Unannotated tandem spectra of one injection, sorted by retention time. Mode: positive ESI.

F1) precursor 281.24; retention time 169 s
263.243, 1000
256.731, 240
252.834, 287
245.066, 284
239.185, 171
235.006, 257
223.062, 298
221.115, 253
217.126, 283
206.950, 399
205.867, 243
174.895, 146
165.019, 147
131.051, 150

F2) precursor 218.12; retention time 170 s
201.008, 331
200.027, 1000
194.856, 423
189.954, 475
182.976, 321
182.027, 271
176.181, 413
172.059, 272
163.997, 236
154.931, 216
135.958, 391
134.056, 228
114.093, 192
98.047, 482

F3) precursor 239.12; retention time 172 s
221.108, 1000
215.841, 311
211.198, 277
207.084, 229
205.208, 175
203.122, 311
193.197, 300
180.974, 221
177.985, 185
163.115, 680
151.110, 173
132.890, 485
88.993, 165
84.111, 405

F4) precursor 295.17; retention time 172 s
277.108, 891
272.042, 381
269.009, 176
259.046, 382
251.088, 200
249.126, 397
237.020, 234
235.184, 259
226.854, 602
223.136, 170
183.045, 178
158.946, 1000
136.166, 182
90.933, 207

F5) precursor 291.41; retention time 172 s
273.100, 1000
259.104, 57
249.848, 107
249.169, 132
248.156, 58
246.092, 70
245.174, 183
240.019, 71
231.088, 76
222.952, 51
209.235, 69
177.069, 99
164.937, 55
130.918, 51

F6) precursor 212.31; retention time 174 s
208.238, 68
195.038, 110
193.924, 1000
184.168, 555
176.978, 252
170.979, 84
170.072, 143
167.822, 157
166.033, 287
160.064, 59
144.091, 217
143.061, 57
142.008, 93
140.951, 78

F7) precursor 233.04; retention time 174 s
214.839, 1000
209.773, 445
204.803, 224
194.916, 104
191.960, 112
190.920, 174
189.083, 103
187.230, 285
177.150, 111
175.069, 210
173.203, 297
164.919, 184
130.936, 114
97.995, 346

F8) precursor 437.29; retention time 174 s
419.042, 446
408.165, 266
401.297, 243
393.111, 411
391.962, 664
390.764, 1000
378.987, 367
377.026, 358
360.127, 438
333.307, 454
317.067, 256
300.778, 549
233.044, 325
202.235, 340

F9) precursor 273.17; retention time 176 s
259.989, 53
255.199, 1000
253.942, 84
243.036, 54
217.181, 112
215.112, 126
203.027, 46
186.123, 451
175.114, 73
168.035, 157
132.121, 74
130.004, 128
112.045, 53
85.955, 89

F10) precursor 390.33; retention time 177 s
381.803, 197
373.209, 201
372.367, 174
366.421, 485
363.233, 1000
361.663, 435
359.725, 197
348.216, 177
343.805, 375
339.693, 143
331.327, 612
322.837, 460
305.101, 766
269.772, 210

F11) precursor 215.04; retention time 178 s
209.181, 337
191.845, 286
191.239, 130
187.038, 581
172.985, 156
171.065, 153
170.052, 203
169.123, 212
158.899, 1000
157.803, 533
156.806, 83
146.886, 152
143.140, 70
141.995, 151

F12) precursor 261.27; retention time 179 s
255.275, 183
243.016, 1000
237.773, 475
237.015, 270
233.065, 438
216.803, 177
207.060, 165
202.986, 347
201.172, 329
186.887, 177
183.846, 505
183.072, 220
173.052, 174
148.172, 202

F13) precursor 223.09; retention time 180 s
220.839, 70
204.973, 1000
194.874, 162
193.149, 68
179.199, 78
177.030, 560
166.869, 125
165.000, 376
163.173, 198
152.925, 92
149.029, 167
139.047, 121
133.006, 63
117.059, 121

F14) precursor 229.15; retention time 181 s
211.198, 1000
205.759, 874
205.102, 323
200.935, 434
193.204, 273
187.968, 278
187.164, 219
183.160, 380
173.106, 448
160.977, 571
153.003, 202
151.095, 842
107.905, 421
104.955, 209

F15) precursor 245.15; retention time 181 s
227.190, 1000
222.113, 124
217.040, 478
213.185, 188
200.994, 199
199.044, 346
190.215, 124
186.991, 165
186.208, 174
174.981, 196
172.986, 243
170.916, 204
151.072, 473
130.868, 134

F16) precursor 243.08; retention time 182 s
234.100, 302
228.180, 204
226.963, 305
226.113, 346
224.989, 1000
219.766, 651
215.184, 458
210.873, 251
201.220, 337
197.043, 922
185.035, 186
173.223, 443
165.147, 296
164.003, 367

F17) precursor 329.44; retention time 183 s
312.015, 475
310.932, 826
300.898, 488
282.947, 649
271.165, 238
269.033, 172
261.132, 237
260.229, 364
252.933, 1000
250.810, 602
239.057, 225
230.206, 208
216.999, 245
174.908, 296

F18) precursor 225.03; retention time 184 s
214.752, 68
206.997, 1000
201.821, 315
197.115, 268
193.085, 79
188.994, 82
183.171, 85
181.108, 88
169.063, 81
166.819, 160
165.068, 162
162.946, 61
147.005, 102
104.991, 78

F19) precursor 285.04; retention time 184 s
267.112, 1000
266.167, 187
261.906, 144
261.082, 100
249.175, 76
238.974, 141
225.047, 77
222.941, 169
216.102, 76
203.010, 119
201.106, 105
185.180, 61
168.952, 311
133.151, 73

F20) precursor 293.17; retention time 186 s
286.935, 78
275.145, 1000
269.865, 150
264.966, 170
264.296, 76
262.902, 65
260.313, 58
256.966, 109
249.267, 100
247.927, 198
246.945, 232
223.219, 57
219.262, 69
209.252, 76

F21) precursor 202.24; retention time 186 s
196.199, 180
194.180, 142
188.006, 166
185.107, 284
184.045, 1000
182.100, 171
178.853, 475
174.108, 376
160.114, 186
158.982, 406
158.187, 173
156.149, 257
146.146, 143
142.039, 158

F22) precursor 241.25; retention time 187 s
231.097, 375
230.156, 199
226.229, 174
222.878, 1000
217.804, 167
214.030, 147
213.257, 149
209.161, 256
205.172, 351
199.058, 218
195.154, 188
182.894, 287
162.957, 417
122.852, 180

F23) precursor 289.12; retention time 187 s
271.222, 1000
245.102, 91
243.096, 200
229.088, 186
220.875, 271
217.263, 374
215.056, 119
205.124, 264
201.162, 184
191.121, 87
175.066, 120
163.003, 85
135.004, 79
110.947, 97

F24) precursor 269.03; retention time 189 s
251.128, 1000
240.104, 91
227.101, 95
222.988, 158
219.170, 276
217.047, 136
213.120, 109
205.219, 106
203.137, 99
201.073, 136
194.014, 94
188.081, 99
177.085, 105
149.112, 128

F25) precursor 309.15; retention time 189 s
290.960, 1000
290.286, 333
285.945, 229
285.299, 503
280.819, 391
279.920, 298
273.117, 289
270.880, 303
265.290, 253
263.003, 333
245.119, 219
221.181, 223
191.177, 228
180.790, 215

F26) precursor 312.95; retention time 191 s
306.292, 58
295.259, 139
284.304, 49
281.198, 53
269.151, 58
267.045, 111
253.255, 75
238.176, 88
204.784, 1000
203.986, 100
183.001, 48
176.978, 50
149.087, 398
91.045, 107

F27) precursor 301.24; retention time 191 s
284.005, 251
283.172, 1000
273.067, 527
271.874, 424
269.230, 158
258.849, 136
255.120, 581
244.965, 735
238.144, 145
227.757, 137
226.972, 190
225.220, 146
165.055, 314
162.826, 293

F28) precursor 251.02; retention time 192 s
245.798, 210
244.756, 120
233.099, 617
232.111, 202
222.987, 166
217.162, 93
215.081, 81
205.117, 240
162.952, 89
159.094, 278
158.051, 1000
153.022, 86
135.119, 94
90.937, 392

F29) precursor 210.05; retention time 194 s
197.875, 185
193.085, 324
192.195, 752
186.959, 984
186.032, 306
182.138, 1000
181.045, 519
174.145, 208
166.960, 845
164.049, 421
163.112, 262
149.005, 299
139.164, 384
136.045, 181

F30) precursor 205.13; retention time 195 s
205.132, 226
188.169, 200
187.052, 1000
176.914, 699
175.057, 105
163.064, 488
161.187, 134
159.160, 279
149.155, 684
147.113, 365
145.015, 311
135.079, 430
123.087, 171
120.862, 276

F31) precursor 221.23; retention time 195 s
217.066, 92
203.034, 1000
192.963, 297
190.819, 106
177.102, 143
175.008, 283
163.084, 137
161.108, 355
149.016, 179
137.157, 82
133.094, 177
120.918, 160
90.918, 342
81.089, 97

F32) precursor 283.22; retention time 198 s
271.039, 74
265.068, 1000
258.828, 78
251.093, 68
241.912, 91
239.116, 149
237.069, 143
219.158, 92
216.960, 63
213.187, 81
209.215, 60
191.032, 73
147.124, 95
133.157, 61

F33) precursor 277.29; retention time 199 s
265.966, 201
259.044, 1000
253.727, 492
248.924, 581
248.265, 108
241.241, 102
235.131, 551
231.081, 167
220.194, 97
216.887, 196
191.172, 107
177.090, 129
161.014, 137
148.918, 165

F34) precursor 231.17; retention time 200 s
213.030, 366
202.996, 290
189.040, 196
185.035, 171
173.021, 64
171.958, 429
161.130, 67
154.027, 75
140.991, 424
130.094, 407
126.027, 165
99.034, 338
97.992, 1000
83.983, 151

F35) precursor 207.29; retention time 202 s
189.063, 1000
178.971, 477
164.852, 325
163.068, 127
161.095, 167
151.029, 996
149.146, 226
147.021, 320
145.024, 237
137.034, 191
132.957, 557
122.997, 164
118.909, 94
89.038, 259

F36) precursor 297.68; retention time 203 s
279.247, 1000
274.809, 218
268.136, 117
261.210, 181
254.261, 95
251.803, 131
251.067, 136
237.083, 123
235.183, 112
223.086, 184
219.206, 128
217.168, 100
209.140, 112
161.139, 250

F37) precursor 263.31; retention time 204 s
257.254, 551
245.230, 1000
239.950, 553
235.295, 191
232.993, 169
226.988, 334
221.064, 238
219.099, 311
217.077, 356
207.105, 360
205.152, 188
203.114, 181
186.156, 246
164.988, 521

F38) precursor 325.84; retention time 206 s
324.211, 240
308.323, 795
307.014, 1000
301.897, 323
296.295, 390
293.072, 325
288.063, 271
287.178, 203
284.089, 282
280.046, 346
279.120, 371
251.132, 376
189.020, 250
162.993, 232

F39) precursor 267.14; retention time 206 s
260.768, 162
249.246, 1000
243.827, 185
242.833, 151
238.938, 171
231.112, 255
225.199, 272
221.064, 365
217.136, 990
211.156, 283
208.975, 176
207.111, 292
189.063, 151
146.876, 257

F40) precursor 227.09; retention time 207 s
208.976, 1000
203.781, 116
199.086, 560
191.246, 152
180.921, 438
175.145, 157
166.974, 135
165.197, 196
162.976, 81
159.003, 446
157.150, 112
153.032, 87
147.057, 121
109.061, 88

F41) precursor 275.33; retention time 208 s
256.980, 665
251.958, 112
251.239, 157
246.884, 299
246.181, 104
239.058, 130
231.042, 143
229.016, 261
219.258, 175
218.140, 148
217.005, 1000
215.263, 127
203.032, 132
149.058, 107

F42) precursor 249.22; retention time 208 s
230.988, 1000
225.774, 167
221.118, 161
212.877, 136
205.097, 416
203.071, 327
193.009, 298
191.210, 368
189.186, 157
177.025, 143
175.962, 356
175.186, 128
131.104, 115
118.973, 122

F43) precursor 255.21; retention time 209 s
237.083, 402
231.821, 99
226.872, 99
223.121, 145
218.959, 98
210.938, 146
205.230, 568
203.181, 1000
175.055, 68
149.170, 318
146.961, 127
130.147, 134
123.144, 154
95.017, 86

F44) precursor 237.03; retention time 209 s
219.034, 1000
217.931, 808
207.984, 162
203.239, 423
201.101, 398
199.975, 263
191.082, 239
182.960, 295
182.125, 162
179.096, 265
177.151, 243
163.146, 190
154.998, 313
131.017, 451

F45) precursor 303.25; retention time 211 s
285.077, 264
280.834, 248
280.119, 121
276.057, 53
275.145, 1000
267.132, 99
257.078, 116
217.185, 58
208.896, 78

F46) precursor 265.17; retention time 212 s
255.060, 167
249.293, 202
247.222, 905
240.928, 175
237.200, 386
215.079, 193
209.071, 272
207.027, 302
204.990, 1000
194.218, 967
191.183, 201
148.935, 264
135.027, 580
121.044, 198

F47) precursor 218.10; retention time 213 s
200.774, 206
199.988, 1000
186.209, 134
182.938, 324
181.954, 704
174.036, 183
172.080, 161
164.027, 290
155.973, 195
155.023, 233
153.997, 148
136.119, 329
134.164, 229
100.018, 135

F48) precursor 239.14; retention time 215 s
221.982, 86
221.019, 1000
220.218, 137
215.983, 366
206.997, 88
203.000, 367
201.083, 128
193.036, 217
183.129, 98
163.139, 672
160.986, 148
133.106, 258
88.987, 92
84.085, 121

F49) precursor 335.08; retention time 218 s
333.025, 213
317.192, 1000
316.239, 439
303.704, 271
298.892, 220
290.964, 226
289.041, 416
279.164, 578
273.902, 257
263.792, 264
263.010, 266
221.972, 248
204.898, 293
181.046, 322

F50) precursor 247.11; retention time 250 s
229.049, 1000
223.844, 186
219.144, 452
211.148, 260
205.209, 198
190.867, 492
189.161, 338
176.938, 376
172.889, 516
165.163, 230
163.040, 156
159.202, 310
154.978, 190
149.001, 291

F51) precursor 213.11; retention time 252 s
203.015, 64
195.144, 1000
189.806, 188
185.032, 294
181.077, 62
177.117, 390
171.000, 157
166.928, 224
154.805, 79
153.156, 67
143.085, 60
139.001, 86
95.070, 111
82.948, 63

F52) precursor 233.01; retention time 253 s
217.228, 310
215.017, 1000
214.247, 163
205.036, 243
191.887, 176
190.958, 310
189.002, 104
177.152, 167
174.992, 236
173.051, 319
168.949, 90
148.849, 119
143.079, 92
98.000, 363

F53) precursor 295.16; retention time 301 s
277.091, 676
274.841, 94
270.888, 80
264.902, 141
250.836, 84
249.269, 78
237.088, 109
226.879, 267
221.043, 121
215.081, 120
165.048, 76
159.039, 1000
157.123, 64
90.989, 186

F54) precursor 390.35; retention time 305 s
372.167, 378
371.412, 132
370.043, 195
366.667, 327
363.268, 1000
361.746, 263
357.974, 164
349.724, 166
331.136, 473
316.724, 250
305.288, 568
296.141, 140
293.839, 227
167.979, 175

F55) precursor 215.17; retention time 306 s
209.215, 181
204.193, 128
197.119, 301
187.011, 384
179.124, 104
170.971, 58
170.131, 212
169.040, 110
158.945, 1000
157.996, 796
155.070, 68
145.155, 49
142.955, 68
141.990, 130

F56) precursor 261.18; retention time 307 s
255.290, 76
243.173, 1000
237.842, 227
228.947, 150
223.017, 208
218.997, 72
214.833, 107
201.204, 95
199.066, 129
186.855, 265
184.197, 193
171.067, 73
166.919, 217
148.090, 101

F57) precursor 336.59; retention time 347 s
319.271, 427
318.310, 1000
312.779, 404
308.046, 378
300.073, 353
294.283, 319
292.332, 469
290.948, 329
277.201, 414
262.301, 998
226.194, 445
224.079, 680
212.116, 623
134.972, 295

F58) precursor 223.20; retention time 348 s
208.800, 74
205.001, 1000
194.946, 222
181.093, 135
176.904, 980
167.016, 153
165.112, 148
163.124, 118
153.093, 104
150.977, 76
148.994, 224
139.086, 109
137.017, 93
125.031, 101

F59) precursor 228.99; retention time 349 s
211.094, 617
205.899, 438
200.912, 385
193.067, 133
187.211, 159
182.981, 306
173.126, 452
160.880, 177
152.812, 134
151.046, 1000
142.090, 139
130.057, 261
108.081, 278
105.011, 233

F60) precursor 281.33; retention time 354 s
279.024, 67
264.101, 101
263.072, 1000
257.822, 470
251.256, 112
237.068, 146
235.258, 200
223.125, 115
209.065, 88
207.188, 177
204.856, 93
193.008, 69
165.082, 65
148.810, 66

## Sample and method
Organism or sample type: Okeania hirsuta
Dataset: Cyanobacteria, Okeania hirsuta
Repository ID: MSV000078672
